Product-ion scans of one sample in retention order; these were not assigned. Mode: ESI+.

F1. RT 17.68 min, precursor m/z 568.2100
237.0721,100
238.0607,41
239.0529,70
311.0660,9
312.1067,7
313.0630,14
373.0789,5
387.1019,8
447.0773,7
461.0124,5

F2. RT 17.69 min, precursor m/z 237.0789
104.0634,44
109.1211,7
177.1597,14
179.0977,13
191.1310,13
195.1060,8
201.0915,7
209.1878,6
218.2168,7
219.1216,100

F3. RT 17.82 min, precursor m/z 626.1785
163.0606,7
221.0845,17
237.0796,23
281.0513,16
285.0099,7
299.0617,8
355.0698,100
371.0650,7
400.9846,10
415.0367,9

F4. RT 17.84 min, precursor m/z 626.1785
237.0851,82
311.1318,3
355.1056,100
371.1197,2
577.0524,71
593.1494,22
609.1015,39

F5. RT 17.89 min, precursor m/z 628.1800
163.0604,11
221.0842,20
237.0794,26
239.0763,12
281.0512,13
283.0486,11
355.0696,65
356.0705,39
357.0676,100
402.9821,12

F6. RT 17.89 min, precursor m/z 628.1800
237.0729,72
238.0491,23
239.0807,37
355.0656,51
356.1071,29
357.0968,84
578.2440,13
579.1407,100
595.1703,32
611.1322,73

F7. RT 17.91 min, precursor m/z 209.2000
113.1262,4
139.1158,28
149.0481,79
151.1411,4
163.1451,5
167.0340,50
173.1906,4
176.9974,5
181.1805,6
191.0986,100

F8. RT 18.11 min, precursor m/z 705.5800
184.0732,100
185.0769,27
186.0775,10

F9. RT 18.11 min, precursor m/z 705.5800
184.0555,100
185.0695,29
186.0656,11
686.6673,5
687.7422,11

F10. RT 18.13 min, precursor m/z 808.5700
184.0442,100
185.0096,27
185.9930,8
726.5016,18

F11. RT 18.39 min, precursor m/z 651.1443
147.0656,27
149.0448,77
221.0843,100
225.0428,28
239.0950,27
341.0177,33
355.0698,28
359.0284,21
400.9845,65
475.0035,34

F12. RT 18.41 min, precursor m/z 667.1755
146.9815,18
147.0656,24
149.0448,69
163.0607,31
221.0843,30
400.9830,42
475.0021,65
490.9988,15
542.4906,100
543.4921,31

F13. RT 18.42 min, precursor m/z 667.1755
401.0138,13
475.0260,55
542.5298,59
543.5093,34
563.0887,100
579.1443,18
607.4199,10
648.7303,7
649.6542,15
650.5872,8

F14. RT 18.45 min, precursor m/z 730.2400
184.0876,19
237.0675,12
681.1799,100

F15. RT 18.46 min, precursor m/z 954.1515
147.0655,28
149.0447,72
221.0842,28
400.9844,36
460.9507,44
534.9702,45
594.9367,58
654.9030,55
728.9226,100
742.9744,29

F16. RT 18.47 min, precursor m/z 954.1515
743.0488,2
816.9854,10
831.0910,15
847.0339,6
905.0466,100
919.0880,21
921.0378,25
936.9660,15

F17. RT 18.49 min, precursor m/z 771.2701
184.1137,12
529.2648,5
646.5236,5
673.4857,6
682.9365,6
709.7010,6
711.3885,100
712.4135,64
713.4128,12
752.1084,10

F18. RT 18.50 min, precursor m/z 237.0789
85.1141,13
104.1147,100
139.1579,6
172.0269,20
175.1231,7
179.1245,17
195.2102,7
207.2154,12
218.2315,32
219.2122,33

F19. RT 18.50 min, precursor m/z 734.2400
163.0606,5
184.0731,100
185.0769,16
186.0774,2
237.0793,75
238.0798,39
239.0758,62
240.0770,13
241.0721,6
313.0960,4

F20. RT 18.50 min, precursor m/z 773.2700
441.3034,42
502.4321,39
553.6964,27
603.5306,26
615.4533,28
649.6999,30
675.6835,38
714.5218,100
755.7184,62
756.7303,46

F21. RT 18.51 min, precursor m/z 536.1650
147.0656,17
149.0448,42
221.0844,13
223.0638,9
281.0512,100
299.0616,56
326.9657,13
341.0180,16
344.9762,14
415.0367,48

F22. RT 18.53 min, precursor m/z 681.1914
149.0449,9
163.0605,28
181.0710,5
221.0843,9
225.0429,5
237.0794,100
281.0511,13
299.0613,6
311.0978,5
355.0700,7

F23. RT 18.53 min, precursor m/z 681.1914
163.0006,11
206.9993,7
223.1252,3
237.0160,100
311.0763,13
385.1476,11
429.0309,3
459.2094,9

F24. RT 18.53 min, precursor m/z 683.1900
149.0449,11
163.0604,37
165.0568,6
221.0844,9
225.0427,6
237.0793,100
238.0798,26
239.0758,35
281.0511,10
283.0479,6

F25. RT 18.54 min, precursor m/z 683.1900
163.0246,13
207.0093,7
237.0797,100
238.0423,32
239.0450,43
311.0392,11
313.0511,7
385.1237,6
387.0866,7
461.0979,7

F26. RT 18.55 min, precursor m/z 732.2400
163.0603,4
184.0731,16
237.0793,100
238.0796,29
239.0757,34
311.0977,4
313.0956,3

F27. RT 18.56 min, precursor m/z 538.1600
147.0656,29
149.0448,69
281.0511,91
282.0515,42
283.0483,100
299.0614,51
300.0620,27
301.0591,56
343.0157,22
417.0344,84

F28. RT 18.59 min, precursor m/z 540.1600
149.0447,53
151.0415,40
281.0507,33
282.0516,29
283.0481,100
284.0486,38
285.0456,46
301.0590,64
303.0561,31
419.0330,77

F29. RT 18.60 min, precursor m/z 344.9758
159.0907,13
178.9040,10
245.2538,11
259.1535,12
285.3340,18
303.9988,29
309.2591,10
327.2156,100
328.2505,38
336.2787,14

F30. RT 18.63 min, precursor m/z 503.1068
147.0656,38
149.0448,96
221.0844,27
281.0512,100
299.0616,56
326.9658,33
341.0179,24
344.9764,38
359.0285,14
415.0367,53

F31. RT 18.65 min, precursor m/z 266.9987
119.1286,18
151.0159,14
169.1083,21
177.1082,25
207.1967,55
209.1334,36
231.2646,29
239.1480,17
249.0108,100
252.9124,13

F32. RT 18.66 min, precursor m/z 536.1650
147.0656,17
149.0448,43
221.0844,12
223.0637,10
281.0511,100
299.0615,58
326.9657,14
341.0178,16
344.9762,13
415.0365,49

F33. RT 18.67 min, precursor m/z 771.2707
184.0013,3
609.1303,5
647.5052,100
673.6342,3
711.4213,33
712.4741,23
715.3998,2
753.1033,3

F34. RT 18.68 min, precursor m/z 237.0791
111.0610,11
135.1436,5
137.1394,13
175.1054,8
191.0481,4
195.0023,17
201.1309,10
205.1199,16
209.1709,7
219.1965,100

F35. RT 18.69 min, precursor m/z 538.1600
147.0655,26
149.0447,65
281.0511,81
282.0514,38
283.0482,100
299.0614,45
300.0618,22
301.0590,52
343.0154,19
417.0345,79

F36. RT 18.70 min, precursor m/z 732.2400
184.0731,100
237.0792,36
238.0796,11
239.0755,11

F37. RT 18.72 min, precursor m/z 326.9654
123.1291,24
133.1515,48
196.9455,17
215.1442,17
249.1831,18
250.9215,38
253.2119,27
263.1633,17
267.1549,17
309.3133,100

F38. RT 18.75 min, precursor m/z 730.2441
184.0525,27
237.0945,12
681.1124,100
711.5995,3

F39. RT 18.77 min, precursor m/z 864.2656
223.0640,14
237.0792,62
266.9987,17
281.0508,36
285.0091,22
299.0609,13
341.0176,37
355.0693,100
359.0283,27
429.0890,13

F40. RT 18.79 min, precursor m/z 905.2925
518.3575,41
683.1476,57
721.6299,50
780.7477,98
784.6934,44
817.3004,72
846.6826,75
847.6058,47
873.9493,42
887.8090,100

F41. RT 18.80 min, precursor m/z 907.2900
755.5955,24
780.6367,32
781.8687,19
820.6909,20
830.6578,28
846.6358,100
848.5769,23
849.7567,24
869.7048,17
888.7408,19

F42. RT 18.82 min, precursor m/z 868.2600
355.0885,16
356.1113,17
357.0465,35
358.0682,9
359.1079,13
505.2658,13
782.5767,18
818.2995,15
819.1697,100
833.1974,21

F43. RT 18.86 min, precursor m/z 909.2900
703.3878,11
727.6878,27
780.6725,100
781.7268,68
833.5892,12
849.6363,21
850.7155,18
851.5321,24
880.7481,10
891.7158,19

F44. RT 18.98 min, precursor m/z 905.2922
504.4960,18
784.7436,19
817.0021,26
820.6328,19
844.9822,25
845.7197,26
846.7133,21
849.5885,37
887.6750,100
888.8146,32

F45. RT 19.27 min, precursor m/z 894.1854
147.0655,28
149.0448,77
221.0843,40
225.0430,11
281.0511,22
400.9846,20
460.9512,37
534.9699,47
594.9368,76
668.9547,100

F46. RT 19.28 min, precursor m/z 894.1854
757.0667,7
845.0866,34
859.0981,100
861.0661,15
876.2514,7
877.1443,50

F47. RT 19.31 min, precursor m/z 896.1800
759.0706,5
846.3083,4
847.1064,28
861.0934,100
863.0087,16
878.1584,7
879.1191,51

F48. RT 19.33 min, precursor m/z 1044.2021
906.1892,6
960.6309,4
979.5403,3
985.8627,4
993.0621,7
994.1111,100
1009.3463,14
1010.1678,45
1012.1757,5
1028.6149,3

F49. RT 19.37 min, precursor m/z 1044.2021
806.6130,13
891.1150,5
905.0694,13
986.3869,6
992.4971,19
993.1722,100
1008.4458,11
1009.1550,59
1025.7676,7
1026.9524,8

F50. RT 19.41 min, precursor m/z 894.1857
771.1404,16
786.2655,3
787.1732,43
838.5462,3
845.1198,12
859.2208,25
861.0983,7
875.8155,6
877.0725,100
877.6926,4

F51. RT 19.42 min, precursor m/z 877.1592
451.1891,14
509.2067,56
757.0429,23
771.0554,100
787.1224,94
840.5481,22
841.6097,29
845.1467,33
859.1370,48
859.9225,24

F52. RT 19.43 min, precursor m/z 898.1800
775.2213,9
789.1788,7
790.2115,6
791.1462,27
849.1493,13
863.1244,18
865.1959,6
879.2839,5
881.0156,100
881.7778,6

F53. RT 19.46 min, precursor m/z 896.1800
773.2332,16
787.3476,3
788.2053,9
789.1096,32
847.1359,13
861.1697,13
863.1446,6
877.5493,9
879.0338,100
879.8137,6

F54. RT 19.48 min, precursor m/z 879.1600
579.4290,72
669.3920,25
773.0427,56
789.1055,46
793.6839,32
794.6121,100
819.6791,18
823.4981,22
842.9178,19
861.3190,46

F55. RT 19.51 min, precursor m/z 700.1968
149.0448,10
163.0604,12
221.0843,16
225.0429,8
237.0793,100
281.0511,10
341.0177,52
355.0696,41
359.0282,28
429.0886,44

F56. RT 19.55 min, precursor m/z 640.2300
207.0749,2
237.0827,100
311.1390,15
355.0859,4
369.1046,2
371.0910,14
385.1044,6
459.1411,4
519.0899,2

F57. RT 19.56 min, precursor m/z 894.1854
756.9972,5
771.2415,12
787.1354,27
808.6683,6
833.7316,6
845.1008,33
859.2057,6
861.0984,20
875.7589,6
877.0685,100

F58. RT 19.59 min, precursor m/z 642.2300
237.0794,100
238.0798,32
239.0759,48
311.0980,4
312.0986,2
313.0959,3

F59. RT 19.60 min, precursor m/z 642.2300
237.0916,100
238.0999,34
239.0676,53
311.1144,12
312.1227,6
313.0751,9
371.0242,12
372.0914,6
373.0787,15
387.1128,5

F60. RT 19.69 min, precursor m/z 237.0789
104.1175,48
105.1311,6
123.1223,6
161.2010,6
171.1433,5
177.0342,23
179.2110,18
195.0797,16
201.1915,6
219.1692,100

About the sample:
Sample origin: Homo sapiens
MS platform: LTQ Velos ETD
Clinical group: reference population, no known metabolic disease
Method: LC-MS/MS lipidomics, positive mode
Material: cerebrospinal fluid
Dataset: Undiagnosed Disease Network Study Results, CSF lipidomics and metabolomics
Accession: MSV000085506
